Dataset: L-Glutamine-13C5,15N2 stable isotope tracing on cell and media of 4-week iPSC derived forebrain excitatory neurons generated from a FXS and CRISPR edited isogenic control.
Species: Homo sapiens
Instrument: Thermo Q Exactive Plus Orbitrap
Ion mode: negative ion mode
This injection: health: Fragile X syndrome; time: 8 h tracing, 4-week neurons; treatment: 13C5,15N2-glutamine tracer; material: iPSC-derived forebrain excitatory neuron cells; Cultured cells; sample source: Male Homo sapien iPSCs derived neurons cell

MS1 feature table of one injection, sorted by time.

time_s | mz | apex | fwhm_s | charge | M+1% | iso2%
270 | 158.071 | 4.2e5 | 9 | - | - | -
270 | 156.056 | 4.2e5 | 9 | - | - | -
270 | 191.093 | 4.2e5 | 7 | - | - | -
270 | 155.035 | 4.1e5 | 7 | - | - | -
270 | 178.061 | 4.1e5 | 7 | - | - | -
270 | 159.030 | 4.0e5 | 9 | - | - | -
270 | 211.073 | 3.9e5 | 9 | - | - | -
270 | 200.057 | 3.9e5 | 9 | - | - | -
270 | 151.062 | 3.8e5 | 7 | - | - | -
270 | 169.051 | 3.8e5 | 7 | - | - | -
270 | 143.035 | 3.8e5 | 7 | - | - | -
270 | 137.071 | 3.6e5 | 26 | - | - | -
270 | 142.040 | 3.6e5 | 7 | - | - | -
270 | 199.062 | 3.4e5 | 6 | - | - | -
270 | 176.046 | 3.3e5 | 6 | - | - | -
270 | 199.073 | 3.2e5 | 7 | - | - | -
270 | 193.072 | 3.2e5 | 9 | - | - | -
270 | 188.093 | 3.2e5 | 9 | - | - | -
270 | 255.100 | 3.1e5 | 5 | - | - | -
270 | 205.073 | 3.1e5 | 7 | - | - | -
270 | 230.104 | 3.0e5 | 5 | - | - | -
270 | 229.084 | 3.0e5 | 5 | - | - | -
270 | 237.089 | 3.0e5 | 5 | 1 | 4 | 4
270 | 176.057 | 3.0e5 | 9 | - | - | -
270 | 162.030 | 2.9e5 | 9 | - | - | -
270 | 243.100 | 2.8e5 | 6 | - | - | -
270 | 241.084 | 2.8e5 | 5 | - | - | -
270 | 203.057 | 2.7e5 | 9 | - | - | -
270 | 226.073 | 2.7e5 | 5 | - | - | -
270 | 119.035 | 2.6e5 | 7 | - | - | -
270 | 117.045 | 2.6e5 | 9 | - | - | -
270 | 158.035 | 2.6e5 | 7 | - | - | -
270 | 115.029 | 2.6e5 | 6 | - | - | -
270 | 180.077 | 2.6e5 | 7 | - | - | -
270 | 185.046 | 2.5e5 | 7 | - | - | -
270 | 239.105 | 2.4e5 | 6 | - | - | -
270 | 182.046 | 2.3e5 | 7 | - | - | -
270 | 146.046 | 2.2e5 | 6 | - | - | -
270 | 218.068 | 2.2e5 | 6 | - | - | -
270 | 215.094 | 2.2e5 | 7 | - | - | -
270 | 224.094 | 2.2e5 | 5 | - | - | -
270 | 170.046 | 2.2e5 | 6 | - | - | -
270 | 201.089 | 2.1e5 | 7 | - | - | -
270 | 223.073 | 2.1e5 | 5 | - | - | -
270 | 172.051 | 2.1e5 | 6 | - | - | -
270 | 252.100 | 2.1e5 | 5 | - | - | -
270 | 96.044 | 2.0e5 | 7 | - | - | -
270 | 187.098 | 2.0e5 | 9 | - | - | -
270 | 149.082 | 2.0e5 | 7 | - | - | -
270 | 144.019 | 2.0e5 | 6 | - | - | -
270 | 242.105 | 1.9e5 | 6 | - | - | -
270 | 190.062 | 1.9e5 | 6 | - | - | -
270 | 189.041 | 1.9e5 | 6 | - | - | -
270 | 253.084 | 1.9e5 | 5 | - | - | -
270 | 251.105 | 1.9e5 | 6 | - | - | -
270 | 207.088 | 1.8e5 | 6 | - | - | -
270 | 232.084 | 1.8e5 | 5 | - | - | -
270 | 215.068 | 1.8e5 | 6 | - | - | -
270 | 217.073 | 1.8e5 | 6 | - | - | -
270 | 212.057 | 1.7e5 | 6 | - | - | -
270 | 219.088 | 1.7e5 | 10 | - | - | -
270 | 244.084 | 1.7e5 | 5 | - | - | -
270 | 197.058 | 1.7e5 | 6 | - | - | -
270 | 230.068 | 1.7e5 | 6 | - | - | -
270 | 125.071 | 1.7e5 | 10 | - | - | -
270 | 167.057 | 1.7e5 | 10 | - | - | -
270 | 257.116 | 1.6e5 | 6 | - | - | -
270 | 213.078 | 1.6e5 | 10 | - | - | -
270 | 180.041 | 1.6e5 | 9 | - | - | -
270 | 126.019 | 1.6e5 | 9 | - | - | -
270 | 220.084 | 1.6e5 | 4 | - | - | -
270 | 269.116 | 1.6e5 | 5 | - | - | -
270 | 178.073 | 1.6e5 | 6 | - | - | -
270 | 240.089 | 1.5e5 | 8 | - | - | -
270 | 266.116 | 1.5e5 | 6 | - | - | -
270 | 214.109 | 1.5e5 | 7 | - | - | -
270 | 226.110 | 1.4e5 | 5 | - | - | -
270 | 249.089 | 1.4e5 | 4 | - | - | -
270 | 264.101 | 1.4e5 | 5 | - | - | -
270 | 267.100 | 1.4e5 | 10 | - | - | -
270 | 217.084 | 1.4e5 | 6 | - | - | -
270 | 195.067 | 1.3e5 | 7 | - | - | -
270 | 231.100 | 1.3e5 | 6 | - | - | -
270 | 282.111 | 1.3e5 | 7 | - | - | -
270 | 153.066 | 1.3e5 | 7 | - | - | -
270 | 246.100 | 1.3e5 | 7 | - | - | -
270 | 240.100 | 1.2e5 | 5 | - | - | -
270 | 268.096 | 1.2e5 | 6 | - | - | -
270 | 238.085 | 1.2e5 | 9 | - | - | -
270 | 278.116 | 1.2e5 | 7 | - | - | -
270 | 129.045 | 1.1e5 | 6 | - | - | -
270 | 216.052 | 1.1e5 | 7 | - | - | -
270 | 254.105 | 1.1e5 | 7 | - | - | -
270 | 273.112 | 1.1e5 | 6 | - | - | -
270 | 278.104 | 1.1e5 | 22 | - | - | -
270 | 226.084 | 1.0e5 | 6 | - | - | -
270 | 406.039 | 1.0e5 | 11 | 1 | 21 | -
270 | 199.098 | 1.0e5 | 9 | - | - | -
270 | 259.095 | 1.0e5 | 6 | - | - | -
270 | 270.111 | 9.9e4 | 7 | - | - | -
270 | 222.078 | 9.9e4 | 9 | - | - | -
270 | 280.095 | 9.6e4 | 6 | - | - | -
270 | 238.073 | 9.3e4 | 6 | - | - | -
270 | 245.079 | 9.2e4 | 4 | - | - | -
270 | 258.100 | 9.1e4 | 4 | - | - | -
270 | 231.088 | 9.0e4 | 10 | - | - | -
270 | 244.120 | 9.0e4 | 7 | - | - | -
270 | 294.111 | 8.9e4 | 9 | - | - | -
270 | 260.116 | 8.9e4 | 4 | - | - | -
271 | 288.109 | 1.6e5 | 19 | - | - | -
271 | 243.081 | 1.6e5 | 16 | - | - | -
271 | 215.010 | 1.3e5 | 17 | - | - | -
271 | 661.244 | 1.2e5 | 17 | - | - | -
271 | 653.257 | 9.5e4 | 17 | 1 | 32 | -
273 | 302.065 | 5.3e5 | 12 | 1 | 9 | 33
273 | 121.028 | 3.3e5 | 16 | - | - | -
273 | 229.130 | 2.6e5 | 13 | - | - | -
273 | 258.075 | 1.8e5 | 25 | - | - | -
273 | 188.897 | 1.5e5 | 4 | - | - | -
273 | 266.104 | 1.1e5 | 18 | - | - | -
273 | 218.563 | 8.9e4 | 6 | - | - | -
274 | 328.130 | 1.0e5 | 22 | - | - | -
276 | 421.192 | 1.6e5 | 17 | - | - | -
276 | 144.102 | 1.5e5 | 17 | - | - | -
277 | 373.084 | 2.5e5 | 17 | 1 | 20 | -
278 | 116.927 | 9.0e4 | 10 | - | - | -
280 | 351.102 | 3.8e5 | 26 | - | - | -
280 | 678.235 | 3.6e5 | 24 | 1 | 34 | -
280 | 190.036 | 3.3e5 | 20 | - | - | -
280 | 117.033 | 3.2e5 | 27 | - | - | -
280 | 172.957 | 1.5e5 | 14 | - | - | -
280 | 144.066 | 9.7e4 | 19 | - | - | -
280 | 376.102 | 1.9e5 | 10 | - | - | -
281 | 100.984 | 1.2e5 | 19 | - | - | -
281 | 158.060 | 9.2e4 | 13 | - | - | -
282 | 542.147 | 2.1e5 | 13 | - | - | -
282 | 525.068 | 1.0e5 | 10 | 1 | 25 | -
283 | 201.078 | 5.4e5 | 16 | - | - | -
283 | 93.033 | 5.2e5 | 50 | - | - | -
283 | 235.072 | 2.7e5 | 14 | - | - | -
283 | 115.029 | 2.4e5 | 10 | - | - | -
283 | 218.068 | 1.9e5 | 16 | - | - | -
283 | 149.054 | 1.6e5 | 9 | - | - | -
283 | 486.172 | 1.6e5 | 20 | - | - | -
283 | 224.090 | 1.5e5 | 9 | - | - | -
283 | 207.081 | 1.2e5 | 9 | - | - | -
283 | 206.082 | 9.9e4 | 19 | - | - | -
283 | 190.050 | 8.7e4 | 10 | - | - | -
283 | 273.125 | 6.3e5 | 24 | - | - | -
284 | 108.055 | 6.8e5 | 13 | - | - | -
284 | 183.067 | 6.3e5 | 14 | - | - | -
284 | 230.138 | 5.8e5 | 22 | - | - | -
284 | 212.094 | 5.2e5 | 14 | - | - | -
284 | 225.089 | 4.9e5 | 5 | - | - | -
284 | 188.057 | 4.3e5 | 14 | - | - | -
284 | 191.057 | 4.2e5 | 14 | - | - | -
284 | 138.030 | 4.1e5 | 14 | - | - | -
284 | 164.082 | 3.7e5 | 10 | - | - | -
284 | 147.030 | 3.7e5 | 10 | - | - | -
284 | 228.089 | 3.6e5 | 5 | - | - | -
284 | 176.082 | 3.5e5 | 14 | - | - | -
284 | 162.078 | 3.5e5 | 13 | - | - | -
284 | 117.020 | 3.3e5 | 9 | - | - | -
284 | 165.077 | 3.3e5 | 11 | - | - | -
284 | 200.057 | 3.1e5 | 10 | - | - | -
284 | 199.073 | 2.9e5 | 9 | - | - | -
284 | 140.046 | 2.6e5 | 11 | - | - | -
284 | 180.066 | 2.6e5 | 14 | - | - | -
284 | 151.062 | 2.6e5 | 13 | - | - | -
284 | 177.041 | 2.5e5 | 9 | - | - | -
284 | 241.084 | 2.3e5 | 5 | - | - | -
284 | 170.046 | 2.2e5 | 9 | - | - | -
284 | 185.046 | 2.1e5 | 9 | - | - | -
284 | 158.054 | 2.1e5 | 9 | - | - | -
284 | 224.094 | 2.0e5 | 3 | - | - | -
284 | 94.040 | 1.9e5 | 6 | - | - | -
284 | 104.024 | 1.8e5 | 7 | - | - | -
284 | 176.071 | 1.7e5 | 33 | - | - | -
284 | 137.046 | 1.7e5 | 11 | - | - | -
284 | 187.098 | 1.6e5 | 13 | - | - | -
284 | 121.059 | 1.6e5 | 11 | - | - | -
284 | 84.027 | 1.5e5 | 7 | - | - | -
284 | 76.987 | 1.5e5 | 7 | - | - | -
284 | 170.071 | 1.4e5 | 7 | - | - | -
284 | 153.066 | 1.4e5 | 14 | - | - | -
284 | 149.082 | 1.4e5 | 11 | - | - | -
284 | 93.045 | 1.4e5 | 16 | - | - | -
284 | 220.084 | 1.3e5 | 13 | - | - | -
284 | 126.030 | 1.3e5 | 7 | - | - | -
284 | 153.030 | 1.3e5 | 9 | - | - | -
284 | 123.030 | 1.2e5 | 10 | - | - | -
284 | 323.107 | 1.1e5 | 13 | - | - | -
284 | 155.045 | 1.1e5 | 9 | - | - | -
284 | 151.070 | 1.0e5 | 7 | - | - | -
284 | 174.055 | 9.8e4 | 13 | - | - | -
284 | 256.095 | 9.3e4 | 4 | - | - | -
284 | 352.106 | 9.1e4 | 11 | - | - | -
284 | 122.054 | 9.1e4 | 10 | - | - | -
284 | 120.032 | 8.8e4 | 6 | - | - | -
284 | 585.288 | 2.0e5 | 10 | 1 | 28 | -
284 | 307.094 | 1.7e5 | 23 | - | - | -
286 | 355.136 | 2.7e5 | 7 | 1 | 13 | -
286 | 310.112 | 1.7e5 | 20 | - | - | -
286 | 164.077 | 1.6e5 | 9 | - | - | -
287 | 172.051 | 2.5e5 | 14 | - | - | -
287 | 643.176 | 1.9e5 | 7 | 1 | 27 | -
287 | 236.056 | 1.1e5 | 10 | - | - | -
287 | 140.071 | 9.3e4 | 19 | - | - | -
287 | 547.157 | 1.3e5 | 10 | 1 | 29 | -
288 | 655.178 | 3.8e5 | 13 | 1 | 30 | 11
288 | 542.203 | 2.7e5 | 10 | - | - | -
288 | 248.080 | 9.8e4 | 7 | - | - | -
290 | 593.275 | 2.5e5 | 17 | - | - | -
290 | 170.996 | 2.4e5 | 41 | - | - | -
290 | 162.055 | 2.3e5 | 26 | - | - | -
290 | 103.039 | 1.4e5 | 21 | - | - | -
290 | 281.027 | 1.2e5 | 10 | - | - | -
290 | 578.109 | 1.1e5 | 14 | - | - | -
290 | 123.044 | 1.0e5 | 21 | - | - | -
291 | 80.964 | 6.5e5 | 119 | - | - | -
291 | 150.030 | 5.9e5 | 6 | - | - | -
291 | 225.089 | 5.7e5 | 7 | - | - | -
291 | 117.019 | 5.6e5 | 7 | - | - | -
291 | 196.062 | 5.1e5 | 14 | - | - | -
291 | 170.091 | 4.0e5 | 13 | - | - | -
291 | 230.105 | 3.5e5 | 6 | - | - | -
291 | 205.073 | 3.4e5 | 14 | - | - | -
291 | 160.062 | 3.3e5 | 7 | - | - | -
291 | 135.019 | 3.3e5 | 14 | - | - | -
291 | 172.070 | 2.4e5 | 20 | - | - | -
291 | 104.024 | 2.4e5 | 6 | - | - | -
291 | 179.057 | 2.3e5 | 7 | - | - | -
291 | 215.093 | 2.1e5 | 14 | - | - | -
291 | 84.027 | 1.9e5 | 8 | - | - | -
291 | 141.019 | 1.8e5 | 6 | - | - | -
291 | 136.014 | 1.6e5 | 14 | - | - | -
291 | 126.030 | 1.6e5 | 6 | - | - | -
291 | 238.085 | 1.6e5 | 3 | - | - | -
291 | 108.032 | 1.5e5 | 7 | - | - | -
291 | 283.095 | 1.4e5 | 6 | - | - | -
291 | 192.066 | 1.3e5 | 28 | - | - | -
291 | 240.100 | 1.3e5 | 11 | - | - | -
291 | 143.070 | 1.3e5 | 50 | - | - | -
291 | 270.111 | 1.1e5 | 11 | - | - | -
291 | 250.085 | 1.0e5 | 10 | - | - | -
291 | 265.121 | 1.0e5 | 8 | - | - | -
291 | 245.079 | 1.0e5 | 7 | - | - | -
291 | 271.132 | 8.9e4 | 6 | - | - | -
291 | 256.095 | 8.9e4 | 6 | - | - | -
291 | 618.333 | 1.0e5 | 23 | - | - | -
293 | 165.068 | 1.4e5 | 13 | - | - | -
293 | 604.317 | 1.2e5 | 23 | - | - | -
294 | 244.119 | 2.9e5 | 19 | - | - | -
294 | 157.086 | 1.3e5 | 10 | - | - | -
295 | 121.028 | 5.3e5 | 21 | - | - | -
295 | 328.002 | 3.7e5 | 7 | - | - | -
295 | 91.021 | 2.5e5 | 192 | - | - | -
295 | 328.241 | 2.5e5 | 16 | - | - | -
296 | 623.199 | 6.2e5 | 17 | - | - | -
296 | 232.119 | 3.1e5 | 21 | - | - | -
297 | 188.057 | 4.2e5 | 4 | - | - | -
297 | 200.094 | 4.2e5 | 4 | - | - | -
297 | 191.057 | 4.2e5 | 4 | - | - | -
297 | 255.100 | 3.3e5 | 4 | - | - | -
297 | 205.073 | 3.2e5 | 4 | - | - | -
297 | 239.105 | 3.1e5 | 5 | - | - | -
297 | 214.108 | 3.1e5 | 27 | - | - | -
297 | 269.062 | 2.3e5 | 27 | - | - | -
297 | 226.073 | 2.2e5 | 4 | - | - | -
297 | 241.084 | 2.2e5 | 6 | - | - | -
297 | 189.041 | 2.1e5 | 4 | - | - | -
297 | 153.030 | 1.9e5 | 4 | - | - | -
297 | 79.029 | 1.9e5 | 4 | - | - | -
297 | 73.016 | 1.8e5 | 4 | - | - | -
297 | 274.130 | 1.7e5 | 28 | - | - | -
297 | 238.085 | 1.5e5 | 3 | - | - | -
297 | 231.088 | 1.4e5 | 3 | - | - | -
297 | 146.024 | 1.4e5 | 37 | - | - | -
297 | 242.068 | 1.3e5 | 10 | - | - | -
297 | 254.105 | 1.2e5 | 4 | - | - | -
297 | 215.009 | 1.1e5 | 7 | - | - | -
297 | 146.060 | 9.8e4 | 6 | - | - | -
297 | 234.100 | 9.5e4 | 14 | - | - | -
297 | 225.089 | 4.7e5 | 3 | - | - | -
297 | 228.089 | 3.8e5 | 4 | - | - | -
297 | 243.100 | 2.8e5 | 4 | - | - | -
297 | 242.105 | 2.4e5 | 6 | - | - | -
297 | 223.073 | 2.1e5 | 4 | - | - | -
297 | 294.146 | 1.7e5 | 22 | - | - | -
297 | 266.116 | 1.6e5 | 4 | - | - | -
297 | 282.111 | 1.5e5 | 5 | - | - | -
297 | 222.078 | 1.3e5 | 4 | - | - | -
297 | 238.073 | 1.1e5 | 5 | - | - | -
297 | 267.100 | 1.1e5 | 3 | - | - | -
297 | 252.089 | 8.8e4 | 4 | - | - | -
298 | 78.956 | 6.5e5 | 16 | - | - | -
298 | 331.054 | 3.7e5 | 16 | - | - | -
298 | 78.955 | 3.4e5 | 17 | - | - | -
298 | 172.097 | 3.0e5 | 20 | - | - | -
298 | 986.152 | 2.5e5 | 18 | 1 | 48 | -
298 | 131.083 | 1.6e5 | 11 | - | - | -
298 | 73.124 | 1.3e5 | 13 | - | - | -
298 | 135.011 | 1.1e5 | 27 | - | - | -
298 | 154.086 | 1.1e5 | 8 | - | - | -
299 | 629.179 | 9.5e4 | 23 | - | - | -
300 | 350.027 | 7.8e5 | 28 | 1 | 9 | -
300 | 73.012 | 6.2e5 | 16 | - | - | -
300 | 82.011 | 5.2e5 | 17 | - | - | -
300 | 135.050 | 2.0e5 | 33 | - | - | -
301 | 71.012 | 1.7e5 | 65 | - | - | -
301 | 130.050 | 1.3e5 | 14 | - | - | -
301 | 185.154 | 1.0e5 | 10 | - | - | -
301 | 328.089 | 2.9e5 | 6 | - | - | -
301 | 328.008 | 2.9e5 | 15 | - | - | -
301 | 624.201 | 1.0e5 | 20 | - | - | -
303 | 93.033 | 5.6e5 | 62 | - | - | -
303 | 142.050 | 2.9e5 | 269 | - | - | -
303 | 328.112 | 1.6e5 | 12 | - | - | -
303 | 391.162 | 1.5e5 | 13 | - | - | -
303 | 660.106 | 1.4e5 | 20 | - | - | -
303 | 72.992 | 1.3e5 | 21 | - | - | -
303 | 212.075 | 1.1e5 | 13 | - | - | -
303 | 111.008 | 1.0e5 | 6 | - | - | -
303 | 596.119 | 1.0e5 | 24 | - | - | -
303 | 248.079 | 9.3e4 | 28 | - | - | -
304 | 327.984 | 2.5e5 | 11 | - | - | -
304 | 389.161 | 2.2e5 | 9 | - | - | -
304 | 106.043 | 1.9e5 | 13 | - | - | -
304 | 91.039 | 1.8e5 | 43 | - | - | -
304 | 378.046 | 1.8e5 | 7 | - | - | -
304 | 129.045 | 1.4e5 | 14 | - | - | -
304 | 231.088 | 1.4e5 | 20 | - | - | -
304 | 253.121 | 1.3e5 | 24 | - | - | -
304 | 126.019 | 1.2e5 | 11 | - | - | -
304 | 328.101 | 1.2e5 | 7 | - | - | -
304 | 250.085 | 1.2e5 | 5 | - | - | -
304 | 96.968 | 1.2e5 | 6 | - | - | -
304 | 226.085 | 1.2e5 | 5 | - | - | -
304 | 106.016 | 1.0e5 | 6 | - | - | -
304 | 257.079 | 1.0e5 | 9 | - | - | -
304 | 156.066 | 1.0e5 | 7 | - | - | -
304 | 265.085 | 1.0e5 | 11 | - | - | -
304 | 283.095 | 1.0e5 | 5 | - | - | -
304 | 390.158 | 8.3e5 | 11 | - | - | -
305 | 117.020 | 5.8e5 | 8 | - | - | -
305 | 119.060 | 5.5e5 | 21 | - | - | -
305 | 169.051 | 5.2e5 | 20 | - | - | -
305 | 115.029 | 3.1e5 | 21 | - | - | -
305 | 170.046 | 2.9e5 | 20 | - | - | -
305 | 143.035 | 2.9e5 | 7 | - | - | -
305 | 172.070 | 2.7e5 | 20 | - | - | -
305 | 165.041 | 2.6e5 | 20 | - | - | -
305 | 95.060 | 2.4e5 | 23 | - | - | -
305 | 149.082 | 2.2e5 | 21 | - | - | -
305 | 170.072 | 1.8e5 | 20 | - | - | -
305 | 149.071 | 1.8e5 | 20 | - | - | -
305 | 96.044 | 1.6e5 | 27 | - | - | -
305 | 176.065 | 1.5e5 | 6 | - | - | -
305 | 164.065 | 1.5e5 | 6 | - | - | -
305 | 176.093 | 1.3e5 | 9 | - | - | -
305 | 92.013 | 1.3e5 | 7 | - | - | -
305 | 427.971 | 1.2e5 | 27 | - | - | -
305 | 199.098 | 1.2e5 | 6 | - | - | -
305 | 174.030 | 1.1e5 | 8 | - | - | -
305 | 208.062 | 1.1e5 | 10 | - | - | -
306 | 251.105 | 2.5e5 | 6 | - | - | -
306 | 258.100 | 1.3e5 | 8 | - | - | -
307 | 225.089 | 6.8e5 | 10 | - | - | -
307 | 158.071 | 5.4e5 | 21 | - | - | -
307 | 228.089 | 5.0e5 | 11 | 1 | 6 | -
307 | 182.046 | 3.8e5 | 21 | - | - | -
307 | 187.041 | 3.7e5 | 10 | - | - | -
307 | 224.094 | 3.5e5 | 3 | - | - | -
307 | 241.084 | 3.3e5 | 6 | - | - | -
307 | 215.093 | 3.1e5 | 21 | - | - | -
307 | 149.035 | 3.0e5 | 20 | - | - | -
307 | 242.105 | 3.0e5 | 11 | - | - | -
307 | 227.105 | 2.9e5 | 3 | - | - | -
307 | 230.068 | 2.6e5 | 4 | - | - | -
307 | 232.084 | 2.4e5 | 7 | - | - | -
307 | 268.096 | 2.0e5 | 7 | - | - | -
307 | 246.100 | 1.6e5 | 16 | - | - | -
307 | 264.101 | 1.6e5 | 14 | - | - | -
307 | 270.111 | 1.5e5 | 7 | - | - | -
307 | 234.100 | 1.4e5 | 11 | - | - | -
307 | 227.093 | 1.3e5 | 8 | - | - | -
307 | 294.112 | 1.3e5 | 5 | - | - | -
307 | 229.073 | 1.2e5 | 5 | - | - | -
307 | 259.095 | 1.1e5 | 10 | - | - | -
307 | 260.116 | 1.1e5 | 4 | - | - | -
307 | 224.057 | 1.1e5 | 6 | - | - | -
307 | 256.084 | 1.1e5 | 8 | - | - | -
307 | 254.116 | 9.9e4 | 3 | - | - | -
307 | 245.116 | 9.7e4 | 6 | - | - | -
307 | 290.116 | 9.5e4 | 6 | - | - | -
307 | 272.115 | 9.4e4 | 10 | - | - | -
307 | 254.080 | 9.0e4 | 7 | - | - | -
307 | 284.127 | 8.9e4 | 6 | - | - | -
307 | 221.154 | 8.8e4 | 21 | - | - | -
307 | 150.041 | 8.7e4 | 7 | - | - | -
